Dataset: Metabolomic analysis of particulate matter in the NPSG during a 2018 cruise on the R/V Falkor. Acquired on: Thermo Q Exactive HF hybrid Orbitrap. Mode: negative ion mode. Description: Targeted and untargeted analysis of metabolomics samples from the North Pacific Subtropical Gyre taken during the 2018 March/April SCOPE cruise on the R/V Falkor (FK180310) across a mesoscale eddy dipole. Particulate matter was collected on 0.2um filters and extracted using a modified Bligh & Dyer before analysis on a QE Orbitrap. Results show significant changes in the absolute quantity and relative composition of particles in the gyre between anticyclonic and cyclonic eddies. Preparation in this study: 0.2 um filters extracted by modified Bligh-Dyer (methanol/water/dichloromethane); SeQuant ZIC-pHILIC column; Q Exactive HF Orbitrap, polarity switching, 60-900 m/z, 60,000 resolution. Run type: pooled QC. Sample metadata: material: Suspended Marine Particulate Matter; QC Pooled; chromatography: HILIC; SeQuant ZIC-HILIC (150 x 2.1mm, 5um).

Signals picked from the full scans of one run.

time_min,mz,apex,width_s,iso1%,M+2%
3.79,243.087,1.2e5,13,-,-
3.79,239.140,8.3e4,8,-,-
3.79,239.106,8.2e4,6,-,-
3.80,157.051,3.9e5,8,-,-
3.80,60.947,2.5e5,7,-,-
3.80,61.036,2.1e5,6,-,-
3.80,101.034,1.4e5,101,-,-
3.80,227.092,1.1e5,10,-,-
3.80,329.161,1.1e5,8,-,-
3.80,272.922,1.1e5,5,-,-
3.82,117.928,1.2e5,20,-,-
3.82,103.039,1.1e5,15,-,-
3.82,124.998,9.3e4,5,-,-
3.83,114.935,5.5e5,7,-,-
3.83,278.133,1.4e5,13,-,-
3.83,349.187,1.1e5,7,-,-
3.83,311.169,8.3e4,11,-,-
3.85,61.027,2.8e5,35,-,-
3.85,121.028,1.3e5,16,-,-
3.85,154.946,8.4e4,8,-,-
3.87,157.086,1.3e5,15,-,-
3.87,122.060,1.2e5,7,-,-
3.87,111.044,1.0e5,11,-,-
3.88,119.024,1.0e5,17,-,-
3.88,824.725,1.0e5,7,-,-
3.90,375.203,1.7e5,113,-,-
3.90,287.114,1.2e5,5,-,-
3.91,61.001,6.0e5,11,-,-
3.91,61.005,1.4e5,18,-,-
3.91,165.019,1.1e5,8,-,-
3.91,283.907,1.1e5,8,-,-
3.96,144.975,4.2e5,100,-,-
3.96,60.957,2.8e5,51,-,-
3.96,93.000,1.4e5,12,-,-
3.96,200.173,1.2e5,35,-,-
3.96,363.167,9.1e4,7,-,-
3.97,114.935,6.3e5,7,-,-
3.97,153.091,8.5e4,10,-,-
3.99,65.013,6.0e5,9,-,-
3.99,111.055,3.2e5,12,-,-
3.99,187.061,2.6e5,10,-,-
3.99,227.371,2.0e5,12,-,-
3.99,60.974,1.6e5,55,-,-
3.99,116.024,1.3e5,6,-,-
3.99,166.050,1.1e5,15,-,-
4.00,75.008,1.8e5,69,-,-
4.00,154.947,1.1e5,11,-,-
4.00,462.850,1.0e5,6,-,-
4.00,89.023,9.4e4,8,-,-
4.02,82.029,6.8e5,7,-,-
4.02,68.013,5.9e5,7,-,-
4.02,99.019,2.9e5,15,-,-
4.02,108.056,1.4e5,38,-,-
4.02,111.019,1.4e5,28,-,-
4.02,261.098,1.1e5,15,-,-
4.02,301.166,1.0e5,7,-,-
4.02,82.953,1.0e5,6,-,-
4.03,145.983,3.5e5,108,-,-
4.03,356.885,2.0e5,35,-,-
4.03,113.060,2.0e5,16,-,-
4.03,303.903,1.9e5,22,-,-
4.03,103.039,1.2e5,11,-,-
4.03,83.049,1.1e5,11,-,-
4.03,277.166,1.0e5,14,-,-
4.03,222.915,9.5e4,16,-,-
4.03,331.140,9.4e4,7,-,-
4.05,114.935,6.2e5,10,-,-
4.05,247.119,1.3e5,16,-,-
4.05,96.008,1.2e5,14,-,-
4.06,75.993,1.4e5,22,-,-
4.06,135.055,1.2e5,15,-,-
4.06,78.918,1.1e5,8,-,-
4.08,560.877,1.6e5,7,-,-
4.08,409.867,1.5e5,16,-,-
4.08,227.201,1.5e5,7,-,-
4.08,124.998,1.4e5,12,-,-
4.08,158.008,8.1e4,14,-,-
4.09,82.040,6.8e5,6,-,-
4.09,92.024,6.6e5,16,-,-
4.09,65.997,3.8e5,6,-,-
4.09,97.040,2.1e5,27,-,-
4.09,134.071,1.8e5,12,-,-
4.09,124.001,1.3e5,33,-,-
4.09,345.156,1.3e5,16,-,-
4.09,373.187,1.2e5,12,-,-
4.09,111.044,1.1e5,30,-,-
4.11,71.013,4.5e5,18,-,-
4.11,325.185,1.3e5,7,-,-
4.11,123.044,1.0e5,4,-,-
4.11,231.124,8.5e4,4,-,-
4.13,150.066,4.5e5,13,-,-
4.13,136.051,3.6e5,15,-,-
4.13,147.067,3.0e5,5,-,-
4.13,124.051,2.7e5,5,-,-
4.13,110.035,2.6e5,6,-,-
4.13,149.046,2.0e5,20,-,-
4.13,216.089,1.5e5,7,-,-
4.13,180.093,1.1e5,15,-,-
4.13,185.118,1.0e5,6,-,-
4.13,191.093,1.0e5,10,-,-
4.14,105.045,6.7e5,6,-,-
4.14,130.040,5.6e5,16,-,-
4.14,121.051,5.5e5,8,-,-
4.14,131.035,5.3e5,8,-,-
4.14,118.040,5.2e5,6,-,-
4.14,171.067,5.1e5,9,-,-
4.14,173.082,3.0e5,11,-,-
4.14,144.056,2.8e5,15,-,-
4.14,90.009,2.2e5,10,-,-
4.14,178.080,1.2e5,10,-,-
4.17,179.087,6.3e5,17,-,-
4.17,257.103,1.7e5,24,-,-
4.17,336.328,1.7e5,103,-,-
4.17,128.034,1.2e5,16,-,-
4.19,169.086,1.5e5,12,-,-
4.19,245.140,1.5e5,59,-,-
4.19,263.114,1.5e5,79,-,-
4.19,515.831,9.1e4,8,-,-
4.20,329.161,1.2e5,14,-,-
4.20,121.028,1.1e5,26,-,-
4.20,137.939,9.7e4,12,-,-
4.22,117.055,1.1e5,18,-,-
4.22,89.023,1.0e5,14,-,-
4.23,215.165,1.5e5,19,-,-
4.23,378.874,1.0e5,6,-,-
4.23,331.140,9.5e4,11,-,-
4.23,319.140,8.8e4,20,-,-
4.25,103.039,1.6e5,96,-,-
4.25,198.078,1.4e5,12,-,-
4.26,157.086,1.2e5,28,-,-
4.28,60.870,4.6e5,8,-,-
4.28,418.866,1.6e5,84,-,-
4.28,250.920,1.6e5,7,-,-
4.29,130.040,6.1e5,6,-,-
4.29,172.062,1.8e5,35,-,-
4.29,61.010,1.5e5,12,-,-
4.29,164.071,1.4e5,15,-,-
4.29,166.050,9.4e4,14,-,-
4.29,78.918,9.1e4,7,-,-
4.29,146.035,8.7e4,8,-,-
4.31,118.040,3.9e5,15,-,-
4.31,60.016,1.3e5,7,-,-
4.32,243.087,1.1e5,26,-,-
4.34,75.993,1.5e5,16,-,-
4.34,229.144,1.4e5,72,-,-
4.34,101.023,1.4e5,100,-,-
4.34,612.797,1.3e5,16,-,-
4.34,247.119,1.3e5,16,-,-
4.34,278.133,1.2e5,10,-,-
4.34,290.133,9.1e4,6,-,-
4.35,331.176,1.6e5,24,-,-
4.35,119.024,9.0e4,8,-,-
4.37,114.935,5.0e5,5,-,-
4.37,284.268,2.7e5,75,-,-
4.37,303.903,1.4e5,17,-,-
4.37,305.125,1.3e5,65,-,-
4.37,260.122,9.4e4,11,-,-
4.38,60.979,1.8e5,18,-,-
4.38,124.998,1.1e5,18,-,-
4.38,349.150,7.8e4,7,-,-
4.40,61.009,1.9e5,24,-,-
4.40,239.140,9.6e4,9,-,-
4.42,217.072,1.5e5,16,-,-
4.42,363.166,1.2e5,28,-,-
4.42,205.108,1.1e5,17,-,-
4.42,113.035,8.3e4,12,-,-
4.43,271.119,2.3e5,49,-,-
4.43,560.876,1.8e5,33,-,-
4.43,275.150,1.7e5,99,-,-
4.43,389.871,1.3e5,10,-,-
4.43,128.034,1.2e5,17,-,-
4.43,154.946,1.1e5,18,-,-
4.43,100.039,1.1e5,22,-,-
4.45,83.049,1.2e5,25,-,-
4.46,114.935,6.7e5,30,-,-
4.46,352.895,1.3e5,23,-,-
4.48,495.835,1.3e5,15,-,-
4.48,227.093,1.1e5,7,-,-
4.48,283.907,1.1e5,12,-,-
4.48,122.060,1.0e5,9,-,-
4.49,148.051,6.2e5,4,-,-
4.49,136.051,6.1e5,4,-,-
4.49,134.035,6.1e5,4,-,-
4.49,66.009,4.7e5,7,-,-
4.49,124.051,4.2e5,13,-,-
4.49,133.051,4.1e5,7,-,-
4.49,107.024,4.0e5,15,-,-
4.49,95.024,3.7e5,9,-,-
4.49,108.019,2.9e5,17,-,-
4.49,146.071,2.7e5,18,-,-
4.49,111.019,2.6e5,7,-,-
4.49,97.040,2.5e5,6,-,-
4.49,137.035,1.8e5,15,-,-
4.49,347.886,1.5e5,11,-,-
4.49,164.071,1.1e5,6,-,-
4.51,60.870,5.5e5,11,-,-
4.51,191.092,1.3e5,23,-,-
4.51,301.130,1.2e5,17,-,-
4.51,546.825,1.0e5,10,-,-
4.51,331.141,8.3e4,11,-,-
4.52,96.976,3.2e5,136,-,-
4.54,257.140,1.3e5,5,-,-
4.55,60.975,1.4e5,7,-,-
4.55,301.166,1.2e5,28,-,-
4.57,60.979,1.7e5,8,-,-
4.57,124.998,1.3e5,9,-,-
4.57,199.097,1.2e5,10,-,-
4.58,245.140,1.1e5,23,-,-
4.60,118.040,4.7e5,5,-,-
4.60,131.035,4.2e5,6,-,-
4.60,186.078,3.1e5,6,-,-
4.60,61.004,2.0e5,19,-,-
4.60,93.008,1.8e5,9,-,-
4.60,172.062,1.7e5,8,-,-
4.60,227.201,1.6e5,39,-,-
4.60,198.078,1.4e5,9,-,-
4.60,199.134,1.2e5,44,-,-
4.60,189.113,9.7e4,8,-,-
4.61,61.027,2.8e5,9,-,-
4.64,82.029,4.8e5,15,-,-
4.64,86.024,4.2e5,16,-,-
4.64,162.067,2.0e5,12,-,-
4.64,96.056,1.5e5,17,-,-
4.64,111.044,1.3e5,41,-,-
4.64,61.005,1.2e5,6,-,-
4.68,249.970,2.5e5,12,-,-
4.68,83.049,1.4e5,6,-,-
4.68,206.937,8.4e4,6,-,-
4.69,146.965,4.5e5,9,-,-
4.69,60.974,1.7e5,44,-,-
4.69,61.009,1.7e5,7,-,-
4.69,303.903,1.4e5,21,-,-
4.69,249.098,1.1e5,9,-,-
4.69,373.187,9.1e4,5,-,-
4.71,60.870,5.6e5,10,-,-
4.71,135.030,1.2e5,17,-,-
4.72,60.978,1.7e5,25,-,-
4.72,217.072,1.2e5,10,-,-
4.72,331.177,1.2e5,11,-,-
4.74,75.993,1.6e5,38,-,-
4.74,278.133,1.5e5,8,-,-
4.75,117.055,1.2e5,17,-,-
4.77,60.957,3.1e5,21,-,-
4.77,61.027,2.4e5,12,-,-
4.78,612.798,1.7e5,19,-,-
4.78,305.125,1.2e5,13,-,-
4.78,227.092,1.2e5,29,-,-
4.78,213.113,1.1e5,6,-,-
4.80,287.114,1.4e5,15,-,-
4.81,82.040,6.8e5,7,-,-
4.81,65.013,6.5e5,5,-,-
4.81,120.056,5.9e5,11,-,-
4.81,121.051,5.4e5,8,-,-
4.81,136.051,5.2e5,4,-,-
4.81,130.040,4.4e5,5,-,-
4.81,157.051,4.1e5,4,-,-
4.81,186.078,3.7e5,4,-,-
4.81,147.067,3.5e5,5,-,-
4.81,163.062,3.2e5,21,-,-
4.81,133.051,2.9e5,21,-,-
4.81,69.008,2.2e5,12,-,-
4.81,356.885,1.9e5,6,-,-
4.81,216.089,1.7e5,9,-,-
4.81,121.040,1.7e5,15,-,-
4.81,108.056,1.4e5,5,-,-
4.81,311.169,1.4e5,16,-,-
4.81,202.073,1.3e5,14,-,-
4.83,227.369,2.1e5,68,-,-
4.83,347.886,1.8e5,23,-,-
4.83,119.034,1.4e5,65,-,-
4.83,257.140,1.2e5,75,-,-
4.83,165.019,8.2e4,9,-,-
4.83,283.906,8.2e4,8,-,-
4.84,124.998,1.1e5,13,-,-
4.84,122.060,1.0e5,11,-,-
4.86,61.027,2.5e5,16,-,-
4.86,96.008,1.1e5,8,-,-
4.86,365.182,1.1e5,13,-,-
4.87,336.889,1.1e5,23,-,-
4.89,171.067,5.3e5,5,-,-
4.89,160.051,1.3e5,17,-,-
4.89,210.078,1.2e5,8,-,-
4.89,185.118,8.7e4,13,-,-
4.90,109.999,1.0e5,14,-,-
4.90,197.082,8.1e4,9,-,-
4.92,60.016,1.3e5,5,-,-
4.92,117.055,1.2e5,33,-,-
4.92,277.166,9.7e4,16,-,-
4.92,157.015,9.1e4,9,-,-
4.94,82.029,6.2e5,4,-,-
4.94,99.019,1.8e5,14,-,-
4.94,83.049,1.2e5,23,-,-
4.94,261.135,1.1e5,27,-,-
4.97,80.916,1.2e5,16,-,-
4.97,128.034,8.8e4,8,-,-
4.97,515.832,7.7e4,7,-,-
4.98,227.201,1.4e5,19,-,-
4.98,245.139,1.2e5,6,-,-
4.98,166.050,1.0e5,11,-,-
5.00,105.959,3.8e5,46,-,-
5.00,61.027,2.8e5,17,-,-
5.00,100.039,1.4e5,8,-,-
5.00,142.962,8.3e4,6,-,-
5.00,217.072,8.3e4,15,-,-
5.01,546.824,1.3e5,9,-,-
5.01,199.097,1.2e5,17,-,-
5.01,249.098,8.9e4,19,-,-
5.01,122.060,8.5e4,6,-,-
5.03,157.086,1.3e5,16,-,-
5.03,286.923,1.1e5,6,-,-
5.04,205.108,8.8e4,9,-,-
5.06,65.013,6.6e5,8,-,-
5.06,68.013,5.7e5,10,-,-
5.06,111.055,4.4e5,7,-,-
5.06,110.035,3.6e5,6,-,-
5.06,138.066,3.4e5,14,-,-
5.06,131.035,3.3e5,7,-,-
5.06,95.024,2.4e5,10,-,-
5.06,97.040,2.1e5,8,-,-
5.06,134.071,1.9e5,8,-,-
5.07,134.035,3.5e5,6,-,-
5.07,175.061,2.9e5,5,-,-
5.07,200.173,1.2e5,7,-,-
5.09,101.023,1.5e5,26,-,-
5.09,285.135,1.3e5,10,-,-
5.09,111.019,1.3e5,28,-,-
5.14,61.002,4.4e5,6,-,-
5.14,61.017,3.3e5,7,-,-
5.17,60.870,5.9e5,7,-,-
5.17,235.082,1.1e5,16,-,-
5.18,311.169,1.2e5,9,-,-
5.18,329.161,1.1e5,12,-,-
5.20,60.974,1.6e5,16,-,-
5.20,75.993,1.3e5,6,-,-
5.20,495.836,1.0e5,5,-,-
5.21,229.144,1.6e5,30,-,-
5.24,347.172,2.3e5,73,-,-
5.24,61.009,1.5e5,65,-,-
5.24,199.097,1.2e5,15,-,-
5.24,124.001,1.2e5,62,-,-
5.24,227.092,1.1e5,9,-,-
5.24,301.166,1.1e5,15,-,-
5.24,213.113,8.5e4,7,-,-
5.26,131.035,4.2e5,6,-,-
5.26,146.071,1.6e5,7,-,-
5.26,124.998,1.3e5,23,-,-
5.26,130.086,1.3e5,23,-,-
5.26,222.915,1.1e5,11,-,-
5.26,225.089,8.4e4,6,-,-
5.27,199.134,1.5e5,39,-,-
5.27,373.187,1.2e5,33,-,-
5.27,247.119,1.1e5,33,-,-
5.29,93.008,1.6e5,6,-,-
5.29,125.035,1.5e5,5,-,-
5.29,612.797,1.5e5,16,-,-
5.29,125.060,9.9e4,10,-,-
5.30,114.935,6.6e5,25,-,-
5.30,61.027,2.8e5,25,-,-
5.30,137.940,1.6e5,16,-,-
5.30,389.871,1.0e5,20,-,-
5.32,121.028,1.4e5,102,-,-
5.32,261.098,1.1e5,16,-,-
5.32,331.140,1.0e5,26,-,-
5.32,183.067,8.9e4,18,-,-
5.33,154.946,1.6e5,12,-,-
5.33,123.044,8.6e4,6,-,-
5.35,75.008,1.9e5,38,-,-
5.35,303.145,1.5e5,44,-,-
5.35,299.150,1.4e5,49,-,-
5.36,65.013,6.5e5,5,-,-
5.36,82.040,6.2e5,11,-,-
5.36,82.029,5.1e5,5,-,-
5.36,124.051,2.3e5,7,-,-
5.36,227.201,1.3e5,69,-,-
5.36,100.039,1.3e5,19,-,-
5.36,200.173,1.1e5,22,-,-
5.38,317.161,3.2e5,94,-,-
5.38,181.958,9.4e4,8,-,-
5.39,347.886,2.0e5,12,-,-
5.39,229.144,1.3e5,5,-,-
5.41,61.002,6.2e5,5,-,-
5.41,115.075,3.8e5,230,-,-
5.44,409.867,9.2e4,7,-,-
5.46,120.056,5.8e5,5,-,-
5.46,136.051,4.5e5,5,-,-
5.46,118.040,4.2e5,8,-,-
5.46,150.066,4.0e5,6,-,-
5.46,148.051,3.9e5,6,-,-
5.46,175.061,3.1e5,5,-,-
5.46,60.974,2.1e5,17,-,-
5.46,111.019,1.5e5,5,-,-
5.46,418.866,1.5e5,27,-,-
5.46,119.034,1.4e5,35,-,-
5.46,336.889,1.1e5,5,-,-
5.46,119.024,8.3e4,9,-,-
5.47,82.040,6.5e5,4,-,-
5.47,65.013,6.3e5,5,-,-
5.47,92.024,6.2e5,4,-,-
5.47,60.870,5.7e5,10,-,-
5.47,105.045,5.3e5,7,-,-
